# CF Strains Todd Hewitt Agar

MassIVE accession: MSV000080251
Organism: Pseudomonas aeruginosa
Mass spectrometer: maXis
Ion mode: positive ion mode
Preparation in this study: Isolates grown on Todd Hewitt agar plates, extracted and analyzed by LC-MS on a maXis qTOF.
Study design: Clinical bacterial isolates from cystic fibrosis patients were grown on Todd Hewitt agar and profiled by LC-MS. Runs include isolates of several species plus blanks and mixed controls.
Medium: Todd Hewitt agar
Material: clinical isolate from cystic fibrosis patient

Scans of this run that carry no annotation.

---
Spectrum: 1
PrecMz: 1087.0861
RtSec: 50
mass: [120.0817, 166.0845, 167.0870, 293.1201, 792.4163, 922.0079, 923.0090, 924.0139, 925.0313]
ab: [6, 11, 8, 3, 5, 100, 27, 10, 3]

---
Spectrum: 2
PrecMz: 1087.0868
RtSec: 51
mass: [120.0826, 166.0858, 167.0902, 205.0835, 681.1295, 921.8849, 922.0081, 922.1413, 923.0137, 923.1049]
ab: [5, 21, 7, 6, 7, 4, 100, 12, 30, 6]

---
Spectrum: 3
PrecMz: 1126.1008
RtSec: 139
mass: [175.1111, 188.0691, 189.0726, 190.0783, 203.0507, 205.0955, 206.0984, 227.0746, 280.1524, 357.2197, 371.2166, 506.2337, 594.1476, 922.0097]
ab: [10, 44, 19, 9, 8, 100, 10, 10, 9, 8, 9, 8, 8, 30]

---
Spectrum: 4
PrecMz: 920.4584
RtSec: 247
mass: [227.1024, 229.1487, 316.1570, 344.1796, 345.1839, 415.2299, 541.2660, 588.3014, 589.3011, 758.4108, 759.4113, 800.4220, 866.4319, 920.4625]
ab: [15, 9, 8, 100, 16, 8, 9, 75, 24, 9, 9, 14, 10, 9]

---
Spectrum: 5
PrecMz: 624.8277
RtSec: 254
mass: [116.0720, 213.1220, 217.0820, 218.0858, 229.1524, 230.1158, 316.1498, 317.1584, 344.1468, 360.1911, 417.1865, 445.1855, 622.0220, 623.0264]
ab: [100, 30, 58, 30, 59, 39, 28, 32, 41, 35, 28, 30, 65, 35]

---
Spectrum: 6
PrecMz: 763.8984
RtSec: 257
mass: [48.9439, 183.1454, 184.1557, 189.0872, 230.1145, 244.1270, 245.1274, 280.1421, 498.7512, 609.4888, 611.2913, 656.3259, 657.3227, 727.7595]
ab: [13, 17, 13, 17, 19, 100, 19, 15, 15, 15, 13, 20, 22, 13]

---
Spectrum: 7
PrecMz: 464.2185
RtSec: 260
mass: [152.0543, 188.0690, 217.0885, 229.1549, 338.0824, 338.1562, 381.6780, 386.1593, 391.6724, 407.6737, 408.1756, 412.6871, 461.2845, 464.2146]
ab: [16, 16, 16, 20, 16, 15, 21, 16, 22, 100, 29, 16, 16, 71]

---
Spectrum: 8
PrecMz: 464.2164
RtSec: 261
mass: [109.0732, 116.0684, 136.0742, 227.1014, 296.9672, 330.1287, 357.0674, 358.1360, 389.0439, 390.1700, 407.6737, 408.1767, 408.6742, 464.2159]
ab: [17, 20, 33, 19, 19, 20, 19, 35, 17, 18, 97, 100, 21, 71]

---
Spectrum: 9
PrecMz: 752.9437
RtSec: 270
mass: [230.1162, 234.1361, 262.1269, 263.1302, 360.1905, 361.1912, 376.1853, 377.1847, 403.2558, 532.7922, 622.1378, 634.3203, 657.1370, 748.3250]
ab: [14, 12, 12, 17, 100, 12, 11, 22, 11, 11, 12, 19, 11, 12]

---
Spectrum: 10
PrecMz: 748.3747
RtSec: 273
mass: [169.1334, 197.1279, 229.1540, 233.1288, 234.1272, 261.1218, 263.1470, 279.1330, 338.1347, 360.1855, 376.1857, 409.2065, 437.2016, 550.2880]
ab: [34, 23, 58, 100, 34, 33, 22, 23, 28, 33, 66, 50, 50, 22]

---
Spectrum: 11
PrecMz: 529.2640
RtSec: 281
mass: [130.0647, 182.1141, 200.0983, 227.1174, 228.1198, 228.1590, 229.1520, 255.1110, 255.1483, 256.1159, 283.1071, 284.1034, 285.2194, 383.1539]
ab: [24, 10, 11, 87, 27, 11, 27, 100, 18, 27, 30, 21, 10, 12]

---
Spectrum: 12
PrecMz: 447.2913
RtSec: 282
mass: [84.0809, 86.0943, 105.0725, 145.0528, 162.9909, 188.9617, 242.0954, 242.9777, 291.1146, 295.0590, 317.2080, 320.6979, 321.2463, 447.2923]
ab: [9, 8, 8, 9, 9, 9, 11, 9, 8, 10, 9, 9, 8, 100]

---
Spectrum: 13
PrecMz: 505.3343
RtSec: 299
mass: [103.0407, 149.0228, 184.9958, 215.0811, 276.9903, 280.0924, 294.1854, 337.0819, 339.0154, 366.9467, 388.2524, 406.9127, 494.1894, 505.3338]
ab: [10, 12, 13, 12, 11, 11, 10, 11, 10, 13, 13, 10, 15, 100]

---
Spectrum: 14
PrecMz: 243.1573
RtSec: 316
mass: [91.0574, 103.0528, 114.0896, 116.0508, 159.0654, 168.0804, 170.0632, 172.0734, 184.0760, 184.1149, 185.0121, 185.0787, 186.0932, 198.0902]
ab: [10, 9, 10, 9, 15, 12, 15, 13, 100, 9, 12, 61, 15, 22]

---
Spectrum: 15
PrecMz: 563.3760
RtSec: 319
mass: [89.0671, 178.8719, 184.9635, 198.1236, 281.0517, 305.9831, 311.1652, 314.9816, 336.0284, 352.8582, 365.4521, 386.9104, 440.4223, 563.3750]
ab: [9, 8, 9, 8, 9, 11, 10, 8, 8, 9, 8, 15, 10, 100]

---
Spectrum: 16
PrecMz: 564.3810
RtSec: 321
mass: [171.1511, 229.1253, 229.1493, 262.9691, 268.1328, 275.9988, 283.0948, 301.0754, 314.1423, 324.8982, 338.0098, 412.1710, 473.0320, 564.3792]
ab: [33, 33, 35, 36, 40, 53, 41, 51, 37, 43, 39, 34, 34, 100]

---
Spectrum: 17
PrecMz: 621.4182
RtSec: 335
mass: [131.0001, 136.0697, 215.1396, 264.9264, 280.8350, 340.9474, 399.0159, 401.8881, 414.8877, 443.0001, 467.7936, 487.0131, 509.9128, 621.4204]
ab: [9, 11, 9, 10, 11, 10, 12, 11, 10, 11, 13, 10, 10, 100]

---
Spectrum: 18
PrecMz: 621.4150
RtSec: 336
mass: [146.0000, 176.0884, 178.1202, 261.0223, 285.9482, 307.1419, 349.0704, 351.1870, 360.0564, 456.9913, 461.4045, 533.0218, 540.0211, 621.4147]
ab: [10, 9, 10, 14, 12, 14, 14, 9, 11, 9, 12, 9, 14, 100]

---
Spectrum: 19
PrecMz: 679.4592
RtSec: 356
mass: [306.8215, 316.9460, 318.9026, 349.2265, 366.3226, 373.9909, 379.9502, 381.1407, 426.9800, 434.1160, 453.1578, 579.0154, 619.1071, 679.4556]
ab: [8, 8, 8, 8, 8, 8, 9, 8, 8, 9, 13, 8, 9, 100]

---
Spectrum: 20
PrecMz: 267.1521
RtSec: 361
mass: [112.8803, 120.0437, 125.0710, 131.0022, 141.1032, 156.0341, 159.0669, 172.0748, 177.0388, 184.0737, 186.0885, 198.0908, 200.1010, 210.0911]
ab: [11, 10, 9, 9, 10, 10, 100, 20, 13, 32, 19, 37, 11, 11]

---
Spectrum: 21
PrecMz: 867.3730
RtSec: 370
mass: [169.0176, 212.1036, 281.2018, 394.0009, 431.9406, 437.1869, 438.1891, 443.1594, 453.1664, 454.1708, 454.2567, 455.1684, 456.7455, 474.8069]
ab: [4, 4, 4, 4, 5, 5, 7, 4, 100, 30, 6, 11, 4, 4]

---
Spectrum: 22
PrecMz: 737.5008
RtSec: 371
mass: [120.9659, 169.0150, 175.1324, 264.3122, 332.1644, 349.1935, 425.2735, 437.1930, 438.1997, 438.2392, 475.8600, 596.0978, 622.9869, 737.5016]
ab: [12, 11, 10, 13, 12, 10, 10, 29, 13, 10, 12, 12, 10, 100]

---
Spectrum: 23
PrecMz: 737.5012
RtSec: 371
mass: [117.0904, 164.0112, 218.0419, 275.7679, 356.2458, 432.9326, 437.1897, 438.1992, 467.8712, 505.9882, 532.1416, 631.1556, 709.5940, 737.5014]
ab: [16, 10, 10, 10, 10, 10, 22, 14, 10, 9, 12, 12, 10, 100]

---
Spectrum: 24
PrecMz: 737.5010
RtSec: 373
mass: [115.0364, 151.0097, 175.1289, 212.1410, 234.9788, 247.0738, 249.1395, 361.8393, 371.0061, 398.2141, 437.1890, 449.9813, 735.4922, 737.5014]
ab: [8, 7, 5, 5, 5, 8, 6, 5, 6, 7, 11, 5, 7, 100]

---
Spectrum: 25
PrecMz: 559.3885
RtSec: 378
mass: [73.0758, 169.0173, 270.1823, 271.1848, 272.1996, 273.2014, 288.1952, 289.2011, 334.0557, 357.1501, 389.9895, 416.9467, 432.9361, 482.9932]
ab: [17, 15, 44, 15, 92, 23, 100, 18, 16, 15, 14, 14, 14, 14]

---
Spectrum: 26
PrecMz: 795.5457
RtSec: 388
mass: [130.9999, 135.0050, 229.1522, 357.1539, 383.2625, 385.1134, 459.2037, 473.6978, 547.8141, 567.1182, 580.7864, 639.2914, 650.7926, 795.5386]
ab: [17, 14, 17, 14, 15, 15, 15, 14, 14, 19, 19, 20, 15, 100]

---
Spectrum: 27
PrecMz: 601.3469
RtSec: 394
mass: [135.8981, 149.0107, 149.0544, 171.1173, 211.0537, 314.2128, 320.1962, 323.1584, 323.2249, 324.1577, 325.1562, 326.1820, 437.1200, 599.4313]
ab: [8, 8, 9, 8, 9, 8, 14, 100, 10, 20, 16, 12, 11, 8]

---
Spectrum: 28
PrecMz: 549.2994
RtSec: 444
mass: [104.9920, 121.1014, 133.0834, 202.1113, 215.1003, 233.1151, 233.1402, 234.1182, 365.7867, 379.0948, 379.1695, 380.1766, 382.1652, 549.3034]
ab: [8, 6, 7, 6, 6, 17, 6, 12, 6, 7, 100, 8, 6, 23]

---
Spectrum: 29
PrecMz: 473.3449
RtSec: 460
mass: [68.0143, 112.8741, 137.0943, 149.0108, 175.1481, 234.1447, 269.1071, 321.1148, 331.2101, 341.0173, 348.2467, 426.8859, 449.2275, 473.3422]
ab: [7, 8, 7, 10, 7, 11, 7, 8, 7, 8, 8, 7, 8, 100]

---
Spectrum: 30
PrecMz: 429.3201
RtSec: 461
mass: [80.9499, 111.0839, 114.0535, 115.0386, 139.0845, 149.0447, 150.0171, 170.9951, 302.1734, 315.2144, 316.1504, 325.3355, 394.3281, 429.3188]
ab: [10, 11, 7, 7, 7, 7, 7, 6, 6, 9, 7, 8, 9, 100]
